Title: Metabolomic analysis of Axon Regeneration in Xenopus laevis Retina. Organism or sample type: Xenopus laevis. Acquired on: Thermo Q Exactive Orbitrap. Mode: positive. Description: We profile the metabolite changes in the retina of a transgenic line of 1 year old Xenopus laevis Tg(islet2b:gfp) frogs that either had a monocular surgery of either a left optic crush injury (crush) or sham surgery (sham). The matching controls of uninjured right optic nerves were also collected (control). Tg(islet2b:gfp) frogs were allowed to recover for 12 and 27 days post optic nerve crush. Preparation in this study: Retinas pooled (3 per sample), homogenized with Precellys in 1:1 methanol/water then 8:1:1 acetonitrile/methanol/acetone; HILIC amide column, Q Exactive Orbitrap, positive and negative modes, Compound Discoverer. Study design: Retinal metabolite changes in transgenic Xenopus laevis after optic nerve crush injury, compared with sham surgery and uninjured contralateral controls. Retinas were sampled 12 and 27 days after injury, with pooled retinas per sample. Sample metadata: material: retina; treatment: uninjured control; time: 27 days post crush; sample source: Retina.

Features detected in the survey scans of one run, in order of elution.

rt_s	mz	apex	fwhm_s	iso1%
47	597.338	1.6e5	4	36
47	119.118	1.5e5	4	-
47	264.092	1.5e5	4	-
47	527.273	1.4e5	4	-
47	587.273	1.4e5	4	-
47	322.134	1.4e5	4	-
47	493.312	1.4e5	6	48
47	495.089	1.4e5	4	-
47	641.365	1.3e5	4	-
47	312.362	1.3e5	4	-
47	371.091	1.3e5	4	-
47	409.182	1.3e5	4	-
47	675.325	1.3e5	4	-
47	158.154	1.3e5	4	-
47	433.282	1.3e5	4	-
47	280.190	1.3e5	4	-
47	453.208	1.3e5	4	-
47	270.315	1.3e5	4	-
47	350.166	1.2e5	6	-
47	336.310	1.2e5	4	-
47	91.054	1.2e5	4	-
47	365.156	1.1e5	6	-
47	342.101	1.1e5	4	-
47	537.338	1.1e5	4	-
47	509.286	1.1e5	4	-
47	203.175	1.1e5	6	-
47	254.284	1.0e5	5	-
47	252.143	1.0e5	6	-
47	326.253	1.0e5	4	-
47	330.315	1.0e5	4	-
47	719.351	1.0e5	4	-
47	449.286	1.0e5	4	-
47	138.066	1.0e5	4	-
47	302.284	9.7e4	4	-
47	378.357	9.6e4	5	-
47	342.336	9.5e4	4	-
47	543.247	9.4e4	4	-
47	160.133	9.4e4	4	-
47	127.123	9.4e4	4	-
47	117.102	9.3e4	3	-
51	133.076	6.2e5	4	-
54	146.980	1.5e6	4	-
54	125.107	1.3e6	4	-
54	337.146	1.2e6	4	-
54	308.027	1.1e6	4	-
54	273.167	1.0e6	4	-
54	118.086	9.5e5	4	-
54	118.123	9.3e5	4	-
54	132.102	9.2e5	4	-
54	153.139	8.4e5	4	-
54	141.139	8.3e5	4	-
54	139.123	7.5e5	4	-
54	195.123	6.7e5	4	-
54	251.185	5.7e5	4	-
54	277.105	5.7e5	4	-
54	453.167	5.7e5	4	-
54	301.075	5.6e5	6	-
54	437.193	5.3e5	4	-
54	352.182	5.2e5	4	-
54	284.322	5.0e5	4	-
54	206.076	5.0e5	4	-
54	240.180	4.7e5	4	-
54	119.118	4.5e5	4	-
54	310.025	4.3e5	4	-
54	285.290	4.2e5	4	-
54	208.118	4.2e5	4	-
54	155.144	3.7e5	5	-
54	215.125	3.7e5	5	-
54	471.073	3.6e5	4	-
54	239.149	3.5e5	4	-
54	302.284	3.4e5	4	-
54	308.243	3.3e5	4	-
54	165.048	3.0e5	4	-
54	233.078	2.9e5	4	-
54	180.067	2.9e5	4	-
54	461.348	2.6e5	4	-
54	736.541	2.6e5	4	53
54	130.159	2.5e5	4	-
54	263.121	2.1e5	5	-
54	155.154	1.9e5	4	-
54	391.193	1.8e5	4	-
54	450.351	1.7e5	4	-
54	265.079	1.5e5	6	-
54	474.267	1.5e5	4	-
54	472.339	1.3e5	5	-
54	368.289	1.2e5	5	-
54	660.585	1.2e5	4	-
54	576.331	1.1e5	3	-
54	364.341	1.0e5	4	-
54	480.389	1.0e5	4	-
54	388.393	9.7e4	6	-
54	200.237	9.7e4	7	-
54	366.248	9.3e4	10	-
58	111.092	1.5e6	4	-
58	268.211	1.5e6	6	-
58	376.259	1.4e6	4	-
58	597.339	1.4e6	4	22
58	654.397	1.4e6	4	33
58	445.313	1.4e6	5	10
58	522.318	1.4e6	5	26
58	476.306	1.3e6	6	12
58	385.292	1.3e6	4	-
58	528.410	1.3e6	6	25
58	614.483	1.3e6	6	33
58	348.326	1.3e6	4	-
58	313.321	1.3e6	4	-
58	245.110	1.3e6	4	-
58	414.215	1.3e6	5	-
58	155.144	1.2e6	4	-
58	493.313	1.2e6	4	28
58	526.358	1.2e6	5	28
58	553.313	1.2e6	4	34
58	357.261	1.2e6	4	-
58	242.284	1.2e6	4	-
58	664.462	1.2e6	5	33
58	434.312	1.2e6	5	-
58	631.300	1.2e6	4	-
58	239.149	1.1e6	4	-
58	172.169	1.1e6	6	-
58	285.290	1.1e6	4	-
58	132.003	1.1e6	5	-
58	203.175	1.1e6	6	-
58	209.074	1.1e6	4	-
58	160.133	1.1e6	4	-
58	409.183	1.1e6	4	-
58	158.154	1.1e6	5	-
58	698.423	1.1e6	5	40
58	587.274	1.1e6	5	39
58	271.274	1.1e6	4	-
58	809.482	1.1e6	6	67
58	527.274	1.1e6	4	-
58	641.365	1.1e6	4	31
58	547.360	1.1e6	5	-
58	586.451	1.1e6	6	-
58	437.193	1.1e6	5	-
58	75.100	1.1e6	4	-
58	503.334	1.1e6	4	-
58	249.105	1.0e6	5	-
58	503.354	1.0e6	4	-
58	330.315	1.0e6	5	-
58	478.292	1.0e6	5	15
58	331.209	1.0e6	4	-
58	302.284	1.0e6	5	-
58	475.303	1.0e6	4	-
58	444.331	1.0e6	6	15
58	520.332	9.9e5	6	-
58	449.287	9.8e5	4	-
58	453.209	9.8e5	4	-
58	233.078	9.7e5	7	-
58	121.975	9.7e5	6	-
58	165.048	9.5e5	4	-
58	600.467	9.4e5	6	36
58	473.264	9.3e5	5	-
58	342.336	9.3e5	4	-
58	531.386	9.1e5	5	-
58	517.370	9.1e5	4	-
58	519.329	9.1e5	4	-
58	537.339	9.0e5	4	-
58	431.276	8.9e5	6	-
58	258.279	8.9e5	4	-
58	675.326	8.8e5	4	-
58	572.436	8.8e5	6	-
58	91.055	8.8e5	4	-
58	509.287	8.7e5	5	-
58	461.287	8.7e5	4	-
58	483.248	8.7e5	4	-
58	186.185	8.6e5	6	-
58	458.144	8.6e5	6	-
58	127.123	8.6e5	5	-
58	277.082	8.5e5	5	-
58	228.232	8.3e5	6	-
58	422.383	8.3e5	5	10
58	254.284	8.2e5	5	-
58	496.420	8.1e5	5	-
58	165.139	8.1e5	8	-
58	540.373	8.1e5	4	-
58	163.032	8.0e5	3	-
58	114.128	8.0e5	4	-
58	374.341	8.0e5	4	-
58	366.292	8.0e5	4	-
58	338.260	7.9e5	4	-
58	371.092	7.9e5	5	-
58	685.391	7.9e5	5	-
58	563.355	7.8e5	5	-
58	368.425	7.8e5	4	-
58	429.372	7.7e5	6	-
58	305.168	7.7e5	4	-
58	459.307	7.7e5	6	-
58	452.394	7.6e5	5	41
58	533.344	7.5e5	4	-
58	708.488	7.5e5	4	-
58	280.300	7.3e5	6	-
58	281.110	7.2e5	4	-
58	842.504	7.2e5	4	50
58	283.126	7.2e5	4	-
58	543.248	7.1e5	5	-
58	196.206	7.1e5	4	-
58	591.386	7.1e5	4	-
58	449.348	7.0e5	6	-
58	352.182	7.0e5	5	-
